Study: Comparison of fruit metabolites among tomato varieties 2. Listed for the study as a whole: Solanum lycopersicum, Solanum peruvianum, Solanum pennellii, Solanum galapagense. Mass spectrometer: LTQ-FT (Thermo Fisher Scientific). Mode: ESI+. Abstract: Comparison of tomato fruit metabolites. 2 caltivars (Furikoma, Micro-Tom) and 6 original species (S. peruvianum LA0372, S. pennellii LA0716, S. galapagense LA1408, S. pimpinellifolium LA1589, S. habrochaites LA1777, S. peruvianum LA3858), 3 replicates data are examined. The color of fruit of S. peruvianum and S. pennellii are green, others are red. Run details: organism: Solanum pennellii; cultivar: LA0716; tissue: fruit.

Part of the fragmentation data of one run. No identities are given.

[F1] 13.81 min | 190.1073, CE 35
> 10 %: 144.0993

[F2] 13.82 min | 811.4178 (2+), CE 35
> 10 %: 666.1935 / 680.2712 / 680.9694 / 722.9955 / 736.8403 / 737.5744 / 788.5154 / 794.1072 / 1165.5051
≤ 10 %: 308.2349 / 666.8095 / 727.9529 / 793.2228 / 801.8509 / 994.5267 / 995.4930 / 1065.4131 / 1066.4562 / 1164.4774 / 1166.5387 / 1221.5537 / 1222.5312

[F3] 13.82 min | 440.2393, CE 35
> 10 %: 245.2127 / 269.8074 / 329.2638 / 344.3283 / 391.2465 / 404.2617 / 417.2232 / 422.2736 / 423.2432 / 431.1451 / 431.9620
≤ 10 %: 333.8941 / 335.8517 / 337.1522 / 358.3928 / 375.3770 / 387.6581 / 388.8091 / 402.6905 / 418.3204 / 426.1578 / 427.7370

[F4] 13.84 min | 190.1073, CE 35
> 10 %: 144.1273

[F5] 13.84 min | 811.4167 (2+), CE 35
> 10 %: 666.2174 / 680.3053 / 736.3450 / 737.0212 / 788.2659 / 1165.4813
≤ 10 %: 667.0453 / 681.0433 / 722.7973 / 723.4056 / 728.1481 / 737.9781 / 788.9816 / 793.5145 / 802.1104 / 994.3936 / 995.3748 / 1065.5176 / 1066.4946 / 1164.4932 / 1166.4788 / 1222.5817

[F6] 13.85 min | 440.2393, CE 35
> 10 %: 245.1419 / 246.3078 / 251.1778 / 278.1303 / 329.2655 / 359.0726 / 366.4048 / 422.1313 / 422.9342 / 427.8448 / 431.0901 / 431.9490
≤ 10 %: 244.1694 / 335.3394 / 343.8804 / 348.3289 / 352.9573 / 358.0171 / 390.9759 / 394.8701 / 396.6597 / 424.8441

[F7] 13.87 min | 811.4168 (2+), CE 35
> 10 %: 666.2089 / 680.1774 / 680.9412 / 722.8251 / 736.7933 / 737.4375 / 788.5104 / 793.5649 / 1165.5591
≤ 10 %: 667.0237 / 723.6448 / 727.8784 / 794.4744 / 802.3482 / 995.4113 / 1065.3599 / 1066.4512 / 1164.6289 / 1166.6487 / 1221.4374 / 1222.4470 / 1223.5658

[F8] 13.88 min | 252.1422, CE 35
> 10 %: 89.0875 / 235.1269
≤ 10 %: 114.1234 / 115.0704 / 163.1640 / 164.0620 / 193.1807 / 207.2178

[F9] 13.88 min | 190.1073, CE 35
> 10 %: 144.1458

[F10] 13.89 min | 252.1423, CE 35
> 10 %: 235.1099
≤ 10 %: 73.0843 / 114.1216 / 163.0338 / 164.0397 / 193.1916 / 207.1065

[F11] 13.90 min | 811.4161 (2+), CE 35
> 10 %: 666.1852 / 680.2353 / 680.9180 / 722.9678 / 736.4764 / 737.0793 / 788.3244 / 793.5913 / 1165.5542
≤ 10 %: 666.9518 / 728.0789 / 789.0193 / 794.4252 / 802.1535 / 994.4434 / 995.4127 / 1065.4680 / 1066.5261 / 1067.5514 / 1164.4991 / 1166.5133 / 1222.5073

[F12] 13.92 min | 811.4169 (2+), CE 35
> 10 %: 680.3581 / 722.9868 / 736.9398 / 788.3692 / 1165.5862
≤ 10 %: 666.0635 / 666.6813 / 681.4025 / 728.1172 / 728.8694 / 737.9627 / 789.0880 / 793.5638 / 794.4069 / 802.2092 / 995.4102 / 1065.5063 / 1066.4448 / 1164.5377 / 1166.6311 / 1221.4645 / 1222.5824

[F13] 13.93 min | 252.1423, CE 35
> 10 %: 235.1281
≤ 10 %: 114.0970 / 115.1114 / 163.0235 / 164.0880 / 193.0738 / 207.1894 / 234.1530

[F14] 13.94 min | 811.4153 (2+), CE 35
> 10 %: 666.2388 / 680.2338 / 680.9537 / 722.7515 / 736.8044 / 737.4605 / 788.5076 / 793.6628 / 1066.4672 / 1164.5753 / 1165.5277
≤ 10 %: 666.9911 / 723.4612 / 728.0865 / 794.4297 / 802.0850 / 994.4554 / 995.4567 / 1065.4706 / 1067.4982 / 1166.4852 / 1222.5496

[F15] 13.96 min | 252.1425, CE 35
> 10 %: 207.2328 / 235.1468
≤ 10 %: 73.0705 / 115.1291 / 163.0887 / 164.0247 / 193.2084 / 234.0461

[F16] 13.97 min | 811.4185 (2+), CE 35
> 10 %: 666.2131 / 680.2791 / 680.9934 / 722.8915 / 736.7888 / 737.5104 / 788.5291 / 793.6783 / 1165.5652
≤ 10 %: 308.2336 / 666.9702 / 723.6472 / 794.5129 / 802.2187 / 994.6526 / 995.4321 / 1065.3286 / 1066.4266 / 1067.3896 / 1164.4163 / 1166.5012 / 1222.6021

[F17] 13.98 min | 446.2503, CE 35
> 10 %: 266.2068 / 284.1908
≤ 10 %: 142.1555

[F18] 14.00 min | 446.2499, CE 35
> 10 %: 266.1886 / 284.1705

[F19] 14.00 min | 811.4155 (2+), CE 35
> 10 %: 680.1578 / 680.8358 / 722.9411 / 736.3564 / 736.9763 / 788.3318 / 1165.4956
≤ 10 %: 666.2209 / 666.9706 / 681.4692 / 728.1207 / 737.9457 / 789.1247 / 793.3506 / 793.9911 / 801.8596 / 995.4358 / 1065.4194 / 1066.4535 / 1164.4702 / 1166.4976 / 1222.4695

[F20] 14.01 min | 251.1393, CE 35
> 10 %: 89.1100 / 234.1578
≤ 10 %: 114.0963 / 138.0608 / 163.1175 / 192.1180

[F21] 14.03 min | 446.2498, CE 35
> 10 %: 266.2554 / 284.2277

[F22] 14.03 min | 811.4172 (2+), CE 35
> 10 %: 666.1633 / 680.3170 / 722.8005 / 736.7665 / 737.4909 / 788.4672 / 1165.5142
≤ 10 %: 666.8615 / 681.4754 / 723.4850 / 728.1705 / 793.6199 / 794.3525 / 994.4717 / 995.4036 / 1065.3495 / 1066.3914 / 1067.4401 / 1164.4768 / 1166.5581 / 1222.4893 / 1223.5037

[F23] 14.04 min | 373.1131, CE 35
> 10 %: 187.0752 / 293.1828 / 299.1345 / 327.4041 / 328.7054 / 336.2585 / 354.3628 / 355.1230 / 364.0257 / 364.9519
≤ 10 %: 129.1649 / 200.9386 / 210.1021 / 211.0902 / 255.1510 / 283.2536 / 284.2315 / 311.1348 / 313.3011 / 326.3940 / 330.7172 / 342.8232

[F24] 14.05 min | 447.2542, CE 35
> 10 %: 267.2017 / 284.1826 / 285.2175
≤ 10 %: 142.1550 / 266.2228 / 429.3172

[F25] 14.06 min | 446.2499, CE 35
> 10 %: 266.1739 / 284.2331

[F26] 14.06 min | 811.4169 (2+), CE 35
> 10 %: 666.2920 / 680.3290 / 723.0328 / 736.9078 / 788.4977 / 1165.5601
≤ 10 %: 308.2493 / 666.9367 / 681.3674 / 728.1071 / 737.9082 / 793.1981 / 794.0731 / 802.0546 / 995.4214 / 1065.4630 / 1066.4323 / 1067.3989 / 1164.4736 / 1166.5571 / 1221.5602 / 1222.5526

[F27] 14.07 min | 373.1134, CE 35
> 10 %: 185.1069 / 217.2235 / 260.1274 / 297.7857 / 299.2078 / 304.1983 / 309.9845 / 313.0363 / 316.1358 / 317.9910 / 327.2868 / 330.0421 / 345.2563 / 354.9804 / 355.9625 / 361.9659 / 362.9481 / 365.2395
≤ 10 %: 175.1353 / 227.0700 / 291.0424 / 300.3273

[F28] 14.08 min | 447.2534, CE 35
> 10 %: 267.2142 / 284.2079 / 285.1983
≤ 10 %: 142.1095 / 143.1511 / 266.1686 / 429.1689

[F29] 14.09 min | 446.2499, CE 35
> 10 %: 266.2657 / 284.2219
≤ 10 %: 142.1712

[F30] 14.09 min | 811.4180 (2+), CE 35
> 10 %: 666.1511 / 680.1962 / 680.9142 / 722.7817 / 736.7523 / 737.5627 / 788.5297 / 794.0144 / 1164.4692 / 1165.5122
≤ 10 %: 666.9545 / 723.5970 / 727.8071 / 728.4792 / 793.3002 / 802.0948 / 995.4848 / 1065.5723 / 1066.5137 / 1166.5339 / 1222.5264 / 1223.4641

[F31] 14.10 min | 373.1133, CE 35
> 10 %: 217.2326 / 299.2595 / 308.8564 / 309.8027 / 311.1101 / 312.1042 / 335.9206 / 354.9492 / 356.0015 / 361.6595 / 364.0074 / 364.8998
≤ 10 %: 211.1310 / 254.9958 / 293.3019 / 312.9413 / 321.3062 / 324.1182 / 327.3622 / 328.2475 / 345.8497 / 357.8364

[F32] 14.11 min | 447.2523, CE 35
> 10 %: 267.3290 / 284.2509 / 285.2114
≤ 10 %: 142.1173 / 143.1869 / 266.2220 / 429.2115

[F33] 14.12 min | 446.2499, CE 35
> 10 %: 266.2058 / 284.2291
≤ 10 %: 142.1882

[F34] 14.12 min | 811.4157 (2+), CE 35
> 10 %: 666.1538 / 680.2408 / 680.9638 / 722.7530 / 736.7846 / 737.4598 / 788.4837 / 793.7567 / 1165.5344
≤ 10 %: 667.0571 / 723.5184 / 727.8270 / 728.6126 / 789.2682 / 802.1144 / 995.4695 / 1066.4653 / 1164.5254 / 1166.5670 / 1221.5571 / 1222.4890 / 1223.5508

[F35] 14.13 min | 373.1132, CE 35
> 10 %: 129.0576 / 211.0099 / 219.2266 / 283.3383 / 312.1642 / 313.1940 / 316.1154 / 320.8591 / 327.0376 / 328.2814 / 336.0300 / 341.8262 / 355.0183 / 356.0371 / 364.1458 / 364.9214
≤ 10 %: 253.8941 / 310.7822 / 324.9878 / 329.1423 / 347.2571 / 361.1492

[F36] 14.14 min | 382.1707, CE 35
> 10 %: 220.1316 / 314.0759
≤ 10 %: 202.1726 / 313.1810

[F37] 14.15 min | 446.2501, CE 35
> 10 %: 266.2970 / 284.2234
≤ 10 %: 428.2835

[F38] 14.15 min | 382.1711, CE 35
> 10 %: 220.1249 / 313.8911
≤ 10 %: 202.2175

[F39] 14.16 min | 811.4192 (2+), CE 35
> 10 %: 666.2330 / 680.2164 / 681.0605 / 722.9681 / 736.7587 / 737.4962 / 788.5203 / 1165.5110
≤ 10 %: 308.2469 / 666.8969 / 671.6707 / 728.2155 / 793.2428 / 794.1024 / 802.1619 / 994.4575 / 995.3984 / 1065.3914 / 1066.4774 / 1164.5105 / 1166.4756 / 1222.5497

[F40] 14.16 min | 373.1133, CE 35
> 10 %: 129.1730 / 171.0918 / 276.8954 / 311.6615 / 335.9584 / 355.1888 / 356.1159 / 364.0519
≤ 10 %: 112.1248 / 115.1552 / 149.1051 / 164.2010 / 193.1219 / 267.9316 / 268.7184 / 273.1785 / 289.1985 / 297.1347 / 321.2692 / 329.9899 / 333.1889 / 364.7058

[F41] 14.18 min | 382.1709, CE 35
> 10 %: 220.1350 / 314.0317
≤ 10 %: 202.1640

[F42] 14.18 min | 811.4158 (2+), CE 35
> 10 %: 666.2216 / 680.2784 / 680.9611 / 736.9398 / 788.3152 / 1165.5247
≤ 10 %: 666.9930 / 722.8378 / 723.5652 / 727.7742 / 737.9607 / 789.0533 / 793.6403 / 794.3881 / 802.1542 / 995.4899 / 1065.4287 / 1066.5082 / 1164.4706 / 1166.5591 / 1221.7559 / 1222.6089

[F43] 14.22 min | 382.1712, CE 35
> 10 %: 220.0912 / 313.9042
≤ 10 %: 202.1941 / 364.2393

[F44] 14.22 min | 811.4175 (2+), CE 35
> 10 %: 680.2426 / 680.9632 / 722.9713 / 736.9127 / 788.3380 / 1165.5422
≤ 10 %: 456.3389 / 666.2014 / 666.8080 / 727.9904 / 737.9014 / 789.1068 / 793.6574 / 802.1362 / 994.4749 / 995.4834 / 1065.4388 / 1066.5140 / 1164.5171 / 1166.5171 / 1221.7178 / 1222.5059

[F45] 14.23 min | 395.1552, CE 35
> 10 %: 320.2449 / 354.2432 / 366.1949 / 377.3035 / 383.4455 / 385.9756
≤ 10 %: 144.9478 / 231.1954 / 247.0870 / 260.9058 / 313.3072 / 315.0783 / 334.3237 / 339.0830 / 344.8710 / 348.3722 / 349.2337 / 371.7936 / 378.2264 / 380.4410 / 381.8142 / 386.6532

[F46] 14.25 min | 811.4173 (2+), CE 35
> 10 %: 666.2258 / 680.3786 / 722.9608 / 736.3298 / 737.0038 / 788.5032 / 1165.5203
≤ 10 %: 308.2006 / 667.0873 / 681.3692 / 728.0471 / 737.9180 / 793.6181 / 802.2359 / 995.4416 / 1065.4257 / 1066.4510 / 1164.4673 / 1166.5132 / 1221.6000 / 1222.5615 / 1359.5137

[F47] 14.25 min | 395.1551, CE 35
> 10 %: 215.2185 / 350.7122 / 354.1132 / 367.9790 / 377.1456 / 381.0990 / 383.3081 / 386.1442
≤ 10 %: 261.1008 / 284.3268 / 305.0981 / 313.8829 / 321.3922 / 336.1228 / 337.9323 / 348.8647 / 359.2257 / 363.1310 / 367.2863 / 372.8710 / 374.6781 / 384.1684

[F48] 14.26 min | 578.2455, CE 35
> 10 %: 166.1004 / 233.0182 / 394.7923 / 416.2180 / 549.3691
≤ 10 %: 215.0605 / 254.2957 / 284.3246 / 287.2463 / 366.3106 / 369.8282 / 446.1569 / 521.0038 / 556.2179 / 559.4329 / 569.3675 / 569.9830

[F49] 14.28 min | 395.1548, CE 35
> 10 %: 354.2373 / 371.6933 / 377.1417 / 378.7531 / 380.8380 / 383.4091 / 385.8035
≤ 10 %: 179.0111 / 215.1406 / 223.0417 / 233.1556 / 244.7712 / 257.3092 / 266.1724 / 305.1213 / 313.6943 / 321.3308 / 336.9701 / 359.1105 / 363.0787 / 364.2358 / 367.1552

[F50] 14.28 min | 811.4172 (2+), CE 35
> 10 %: 666.2484 / 680.3315 / 722.8929 / 736.9177 / 788.6518 / 1165.4851
≤ 10 %: 308.2924 / 667.0246 / 681.3975 / 728.0944 / 737.9177 / 793.7339 / 794.5277 / 801.7929 / 802.4523 / 1065.4161 / 1066.5029 / 1164.4701 / 1166.5164 / 1221.4408 / 1222.5001 / 1223.5566

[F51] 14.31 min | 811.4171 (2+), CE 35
> 10 %: 680.2551 / 680.9874 / 722.9696 / 736.7637 / 737.5170 / 788.5539 / 1165.5035
≤ 10 %: 308.1400 / 666.2111 / 666.8732 / 727.8811 / 728.6839 / 793.5976 / 794.6120 / 995.4943 / 1065.4905 / 1066.4816 / 1164.4995 / 1166.5493 / 1221.4404 / 1222.5905 / 1223.6813

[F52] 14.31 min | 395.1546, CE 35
> 10 %: 215.1618 / 231.0649 / 261.0472 / 263.0594 / 313.8971 / 315.2394 / 322.0258 / 350.0036 / 365.7117 / 374.4501 / 377.2487 / 378.1384 / 379.1348 / 384.6691 / 385.8383
≤ 10 %: 272.0611 / 293.2864 / 344.7953 / 347.8029 / 349.1565 / 352.0761 / 359.2720

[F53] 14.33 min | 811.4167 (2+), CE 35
> 10 %: 666.3354 / 679.7964 / 680.4681 / 722.7262 / 736.7735 / 737.4648 / 788.5005 / 1165.5015
≤ 10 %: 439.0894 / 723.5098 / 728.0966 / 793.6650 / 794.4177 / 801.8778 / 995.4852 / 1065.4097 / 1066.4453 / 1067.5187 / 1164.4919 / 1166.4836 / 1221.5488 / 1222.5228

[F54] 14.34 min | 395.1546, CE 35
> 10 %: 127.0737 / 163.1688 / 179.0996 / 265.0755 / 266.1202 / 298.2777 / 313.6610 / 333.2013 / 334.7840 / 348.9393 / 359.2270 / 363.4117 / 377.2444 / 381.0734 / 383.0427 / 385.7600 / 386.8767
≤ 10 %: 180.1395 / 297.1120 / 321.2640 / 324.1377 / 357.7481

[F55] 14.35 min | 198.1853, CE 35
> 10 %: 85.1192 / 98.1054 / 114.0850 / 116.0790 / 128.1512 / 135.1706 / 139.1802 / 152.1729 / 156.1894 / 180.1419
≤ 10 %: 87.1146 / 88.1190 / 99.1050 / 117.1054 / 126.1227 / 140.0364 / 154.0109 / 156.9801 / 161.0810

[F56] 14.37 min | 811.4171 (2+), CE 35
> 10 %: 666.2777 / 680.2144 / 680.9877 / 722.8339 / 736.7839 / 737.4341 / 788.5008 / 793.6877 / 1165.4796
≤ 10 %: 439.2473 / 723.4807 / 728.0333 / 801.8438 / 994.4043 / 995.5067 / 1065.3091 / 1066.3973 / 1164.5103 / 1166.4875 / 1221.5862 / 1222.6082 / 1223.6388

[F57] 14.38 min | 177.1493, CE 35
> 10 %: 131.1157 / 133.1596 / 136.0268 / 140.9521 / 145.0948 / 149.0614 / 154.0624 / 159.0570 / 160.2078 / 162.8569
≤ 10 %: 71.0959 / 89.0968 / 100.9378 / 109.0583 / 121.1557 / 129.9857 / 135.1617 / 140.1131 / 154.8769 / 165.8719 / 169.1371 / 177.1473

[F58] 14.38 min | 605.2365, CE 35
> 10 %: 413.1862 / 587.1672
≤ 10 %: 251.2615 / 343.2158 / 396.2866 / 431.1855 / 559.1048 / 588.2438

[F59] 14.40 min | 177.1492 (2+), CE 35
> 10 %: 108.9715 / 131.1145 / 132.0986 / 135.1812 / 135.9544 / 141.1146 / 145.1159 / 147.0910 / 149.0415 / 154.1120 / 159.0565 / 160.0501 / 168.0981 / 168.7887
≤ 10 %: 95.1036 / 107.1161 / 120.9915 / 129.3770 / 130.3054 / 133.0324 / 140.4898 / 171.0507

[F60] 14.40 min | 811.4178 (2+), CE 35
> 10 %: 666.2007 / 680.4101 / 722.8546 / 736.3338 / 737.0380 / 788.3337 / 1165.4934
≤ 10 %: 666.9329 / 723.6035 / 727.9064 / 728.6699 / 788.9667 / 793.6436 / 802.2078 / 995.3858 / 1065.4548 / 1066.5126 / 1164.4980 / 1166.5684 / 1221.5900 / 1222.6117 / 1223.6466

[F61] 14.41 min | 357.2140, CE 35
> 10 %: 215.1183

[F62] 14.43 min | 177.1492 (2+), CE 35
> 10 %: 131.1926 / 132.0493 / 132.9595 / 134.9170 / 136.0350 / 145.1274 / 149.1174 / 154.1709 / 159.0803 / 160.0777 / 168.0840 / 168.8289
≤ 10 %: 93.3859 / 107.0665 / 109.1644 / 121.2014 / 129.9810 / 141.0666 / 147.1284 / 158.1378 / 162.1573 / 241.9679

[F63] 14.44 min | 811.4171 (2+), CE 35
> 10 %: 666.1600 / 680.2709 / 680.9720 / 722.9306 / 736.7198 / 737.4270 / 788.4888 / 1165.5629
≤ 10 %: 667.0406 / 727.8842 / 793.3976 / 794.0941 / 801.7913 / 994.5809 / 995.4724 / 1065.5138 / 1066.4885 / 1067.5188 / 1164.5649 / 1166.4945 / 1221.4420 / 1222.5848
